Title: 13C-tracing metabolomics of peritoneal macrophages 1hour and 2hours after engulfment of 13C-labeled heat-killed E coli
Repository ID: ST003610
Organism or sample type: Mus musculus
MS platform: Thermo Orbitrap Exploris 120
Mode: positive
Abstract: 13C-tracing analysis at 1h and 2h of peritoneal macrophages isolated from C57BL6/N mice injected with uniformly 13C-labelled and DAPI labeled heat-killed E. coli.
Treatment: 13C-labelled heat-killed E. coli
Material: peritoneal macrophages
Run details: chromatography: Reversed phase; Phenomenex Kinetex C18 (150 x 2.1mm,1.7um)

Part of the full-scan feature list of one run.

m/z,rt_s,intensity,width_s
117.576,33,8.1e5,1
95.061,33,4.8e5,2
111.039,33,4.3e5,2
146.030,33,3.6e5,2
82.014,33,2.8e5,2
235.000,33,2.5e5,2
185.023,33,1.9e5,1
103.053,33,1.8e5,2
92.541,33,1.8e5,2
152.111,33,1.5e5,2
100.042,33,1.1e5,2
104.031,33,1.0e5,2
155.003,33,9.9e4,23
104.560,33,9.8e4,2
159.965,33,9.6e4,25
139.018,33,9.4e4,2
232.928,33,9.0e4,1
214.918,33,7.8e4,2
253.011,33,7.5e4,2
92.044,33,7.3e4,1
114.972,33,7.1e4,1
149.597,33,6.3e4,2
69.045,33,5.9e4,1
80.050,33,5.6e4,2
143.091,33,5.2e4,2
138.511,33,5.0e4,2
218.150,33,1.1e6,1
234.145,33,9.4e5,2
109.579,33,8.9e5,2
102.571,33,7.4e5,1
129.576,33,6.8e5,1
124.584,33,5.6e5,1
258.145,33,5.1e5,1
138.089,33,4.6e5,1
248.160,33,4.4e5,1
129.020,33,4.2e5,2
275.171,33,3.1e5,1
115.579,33,2.8e5,1
213.098,33,2.5e5,2
261.156,33,2.5e5,2
244.129,33,1.9e5,1
325.092,33,1.6e5,1
138.581,33,1.5e5,1
272.135,33,1.2e5,1
286.151,33,9.8e4,1
81.014,33,9.5e4,2
118.035,33,9.4e4,2
138.591,33,8.0e4,1
118.078,33,7.4e4,1
201.645,33,7.2e4,1
171.006,33,5.1e4,2
116.071,34,6.4e5,1
262.151,34,5.6e5,2
122.587,34,5.3e5,2
243.109,34,4.3e5,1
131.579,34,3.8e5,1
232.140,34,3.7e5,2
246.156,34,3.3e5,3
163.084,34,3.0e5,1
123.582,34,3.0e5,2
276.155,34,2.6e5,2
325.161,34,2.5e5,1
115.087,34,2.5e5,1
143.579,34,2.3e5,1
108.571,34,2.1e5,1
163.108,34,2.1e5,1
257.124,34,2.0e5,2
276.167,34,1.9e5,3
146.165,34,1.9e5,5
129.102,34,1.9e5,1
289.162,34,1.7e5,1
227.114,34,1.7e5,2
122.058,34,1.5e5,2
270.120,34,1.4e5,1
138.587,34,1.3e5,2
262.140,34,1.2e5,1
129.582,34,1.0e5,2
122.574,34,9.8e4,1
114.061,34,8.4e4,2
267.630,34,7.7e4,1
149.953,34,5.8e4,2
203.223,34,4.9e4,5
156.077,34,1.1e6,2
131.129,34,1.5e5,2
215.088,34,1.4e5,1
284.134,34,8.5e4,2
303.178,34,7.6e4,1
193.974,34,5.9e4,2
288.922,34,1.1e6,1
169.095,34,8.3e5,2
220.935,34,7.7e5,1
408.919,34,7.4e5,1
340.932,34,7.3e5,1
204.957,34,7.2e5,1
476.907,34,5.5e5,1
356.910,34,5.2e5,1
424.897,34,4.7e5,1
134.069,34,4.0e5,2
492.884,34,3.5e5,1
152.947,34,2.7e5,1
226.116,34,1.4e5,2
253.910,34,1.3e5,1
240.132,34,1.1e5,2
225.913,34,8.1e4,3
275.891,34,5.8e4,1
177.061,34,9.0e5,2
327.052,34,8.5e5,1
531.014,34,4.7e5,1
544.894,34,4.5e5,1
463.027,34,4.5e5,1
395.039,34,4.5e5,1
313.036,34,4.4e5,1
259.064,34,4.2e5,1
425.215,34,3.7e5,2
599.002,34,3.6e5,1
612.882,34,3.4e5,1
628.859,34,3.1e5,1
680.869,34,3.1e5,1
666.989,34,3.0e5,1
155.079,34,2.9e5,1
245.048,34,2.8e5,1
748.857,34,2.8e5,1
560.871,34,2.8e5,1
734.977,34,2.7e5,1
696.846,34,2.6e5,1
381.023,34,2.5e5,1
516.998,34,2.5e5,1
136.146,34,2.3e5,3
449.011,34,2.1e5,1
764.834,34,2.1e5,1
816.844,34,1.8e5,1
365.193,34,1.5e5,2
832.821,34,1.5e5,1
720.961,34,1.4e5,1
725.861,34,1.3e5,1
759.854,34,1.1e5,1
884.832,34,1.1e5,1
862.882,34,1.1e5,1
304.896,34,1.1e5,1
843.817,34,8.5e4,1
440.871,34,8.3e4,1
306.895,34,6.8e4,1
188.176,35,7.7e5,3
178.059,35,2.7e5,2
584.986,35,2.3e5,1
684.926,35,2.3e5,1
733.848,35,2.3e5,1
616.939,35,2.0e5,1
200.041,35,1.9e5,2
665.861,35,1.8e5,1
802.964,35,1.7e5,1
741.835,35,1.6e5,1
788.948,35,1.3e5,1
658.919,35,1.3e5,1
336.016,35,1.3e5,1
161.128,35,1.2e5,2
794.894,35,1.1e5,1
244.166,35,9.0e4,3
914.813,35,1.0e6,1
820.819,35,1.0e6,1
974.814,35,8.9e5,1
608.869,35,8.6e5,1
888.807,35,8.2e5,1
940.820,35,8.1e5,1
948.807,35,7.6e5,1
737.359,35,7.1e5,1
669.372,35,6.4e5,1
70.542,35,6.3e5,1
703.365,35,6.1e5,1
956.794,35,5.7e5,1
771.353,35,5.6e5,1
78.096,35,5.6e5,1
779.340,35,5.4e5,1
745.346,35,5.2e5,1
635.378,35,5.2e5,1
805.347,35,5.1e5,1
711.353,35,5.0e5,1
813.334,35,4.8e5,1
881.321,35,4.5e5,1
726.825,35,4.1e5,1
873.334,35,4.1e5,1
847.327,35,4.1e5,1
85.651,35,4.0e5,1
794.813,35,3.7e5,1
677.358,35,3.6e5,1
753.333,35,3.6e5,1
907.327,35,3.2e5,1
601.384,35,3.1e5,1
93.205,35,2.8e5,1
260.897,35,1.5e5,1
869.823,35,1.5e5,1
394.874,35,8.0e5,1
462.862,35,7.2e5,1
122.925,35,6.8e5,1
828.808,35,6.5e5,1
530.849,35,6.2e5,1
734.812,35,5.2e5,1
802.800,35,5.1e5,1
598.837,35,4.9e5,1
666.825,35,4.8e5,1
326.887,35,4.2e5,1
862.800,35,3.4e5,1
870.787,35,3.3e5,1
190.912,35,3.1e5,1
312.911,35,2.4e5,1
176.936,35,1.2e5,1
241.129,35,1.2e5,2
301.075,35,1.1e5,2
123.594,36,4.7e5,1
246.181,36,3.4e5,1
189.135,36,2.8e5,2
260.197,36,1.3e5,2
206.055,36,8.6e5,1
244.871,36,6.2e5,1
164.008,36,5.8e5,1
207.972,36,5.8e5,1
185.990,36,5.7e5,1
261.088,36,4.4e5,1
260.172,36,4.2e5,2
150.014,36,4.2e5,1
177.025,36,4.0e5,1
148.935,36,3.6e5,1
237.973,36,3.1e5,1
112.896,36,1.8e5,2
96.922,36,1.0e6,2
178.009,36,1.0e6,2
258.818,36,8.8e5,2
338.806,36,8.5e5,2
224.886,36,8.0e5,2
340.803,36,7.8e5,2
196.865,36,7.6e5,2
198.862,36,7.4e5,2
238.863,36,7.1e5,2
398.762,36,6.8e5,2
191.040,36,5.0e5,2
396.765,36,5.0e5,2
169.058,36,4.9e5,1
106.050,36,4.6e5,1
239.106,36,4.6e5,1
142.026,36,4.2e5,3
354.780,36,3.8e5,2
356.777,36,3.8e5,2
257.949,36,3.5e5,1
133.061,36,3.4e5,1
199.991,36,3.2e5,1
319.950,36,3.0e5,1
234.108,36,2.4e5,1
342.800,36,2.4e5,2
240.860,36,2.3e5,2
460.762,36,1.8e5,2
305.949,36,1.6e5,1
150.000,36,1.5e5,1
315.908,36,1.5e5,1
382.767,36,1.4e5,1
324.808,36,1.4e5,1
482.744,36,1.3e5,2
305.001,36,1.3e5,3
196.878,36,1.3e5,2
480.747,36,1.2e5,2
204.098,36,1.2e5,3
163.978,36,1.2e5,1
422.788,36,1.1e5,2
259.946,36,1.0e5,1
256.090,36,9.6e4,2
124.938,36,9.3e4,3
193.983,36,9.2e4,2
273.923,36,8.4e4,2
258.110,36,1.0e6,1
289.945,36,1.0e6,2
282.844,36,1.0e6,2
138.907,36,6.9e5,2
227.944,36,6.9e5,1
285.903,36,6.8e5,2
185.960,36,6.7e5,2
296.821,36,5.9e5,2
320.866,36,5.5e5,3
90.055,36,5.4e5,2
130.050,36,5.3e5,3
140.904,36,4.9e5,2
258.865,36,4.4e5,2
287.900,36,4.2e5,1
298.818,36,3.9e5,2
105.111,36,3.8e5,1
347.903,36,3.6e5,2
297.968,36,3.6e5,2
274.187,36,3.4e5,1
409.903,36,3.2e5,1
400.806,36,3.1e5,2
229.941,36,2.4e5,1
358.821,36,2.3e5,2
305.919,36,2.2e5,2
344.845,36,2.1e5,2
235.967,36,2.1e5,1
369.885,36,2.1e5,1
171.982,36,1.9e5,2
300.863,36,1.7e5,3
207.097,36,1.6e5,3
311.927,36,1.4e5,2
284.841,36,1.4e5,2
119.085,36,1.3e5,1
164.029,36,1.3e5,1
349.900,36,1.2e5,1
229.079,36,1.1e5,2
462.806,36,1.1e5,2
407.859,36,1.0e5,2
431.885,36,1.0e5,1
200.907,36,9.3e4,3
214.006,37,6.5e5,2
284.889,37,6.1e5,2
311.983,37,5.1e5,1
271.965,37,4.2e5,2
120.066,37,4.1e5,2
278.881,37,3.7e5,3
404.848,37,2.5e5,2
290.001,37,2.0e5,1
240.925,37,1.9e5,5
249.983,37,1.7e5,1
207.998,37,1.6e5,1
229.980,37,1.3e5,2
273.962,37,1.2e5,2
287.939,37,1.0e5,1
327.957,37,1.0e5,1
431.942,37,9.7e4,1
387.922,37,9.4e4,1
349.939,37,8.6e4,1
128.018,37,8.3e4,1
425.877,37,7.5e4,1
502.825,37,7.4e4,3
529.863,37,6.8e4,1
100.989,37,6.1e4,2
152.032,37,6.1e4,2
498.783,37,5.9e4,2
348.090,37,9.5e5,2
342.847,37,7.2e5,2
370.072,37,4.3e5,2
326.108,37,4.0e5,2
382.866,37,3.5e5,3
333.965,37,3.4e5,2
248.197,37,3.2e5,2
290.087,37,1.7e5,2
237.996,37,1.5e5,2
329.923,37,1.4e5,1
391.924,37,1.4e5,1
416.780,37,1.4e5,2
308.098,37,1.3e5,2
453.924,37,1.3e5,1
102.055,37,1.3e5,2
248.124,37,1.2e5,1
316.824,37,1.1e5,2
398.840,37,1.0e5,2
331.921,37,9.7e4,1
409.960,37,9.6e4,1
214.051,37,9.6e4,2
490.031,37,9.4e4,2
114.066,37,9.2e4,2
221.051,37,8.0e4,1
205.068,37,7.3e4,2
520.765,37,7.0e4,2
166.934,37,6.5e4,1
279.056,37,5.4e4,2
212.043,37,6.1e5,7
177.087,37,3.0e5,2
203.053,37,2.6e5,2
216.014,37,2.4e5,3
324.059,37,2.1e5,3
322.863,37,2.0e5,2
156.042,37,1.6e5,4
235.165,37,1.5e5,1
165.991,37,1.5e5,1
140.068,37,1.3e5,5
199.069,37,1.3e5,2
428.031,37,1.2e5,1
257.074,37,1.2e5,5
221.113,37,1.1e5,1
346.041,37,1.1e5,3
234.025,37,1.0e5,4
420.822,37,7.6e4,2
74.060,37,4.3e5,1
218.113,37,2.2e5,4
154.059,37,1.4e5,2
133.074,37,1.3e5,1
240.095,37,1.2e5,2
161.092,38,4.3e5,1
438.984,38,3.2e5,2
332.095,38,2.9e5,1
219.098,38,1.9e5,1
310.113,38,1.1e5,2
447.932,38,1.1e5,2
332.562,38,1.0e5,1
354.077,38,9.7e4,1
263.146,38,9.2e4,1
241.079,38,8.4e4,2
315.066,38,7.7e4,1
554.902,38,6.6e4,1
276.119,38,6.6e4,1
618.899,38,5.4e4,1
353.036,38,7.9e5,2
347.025,38,6.2e5,1
417.002,38,5.3e5,2
255.145,38,4.0e5,1
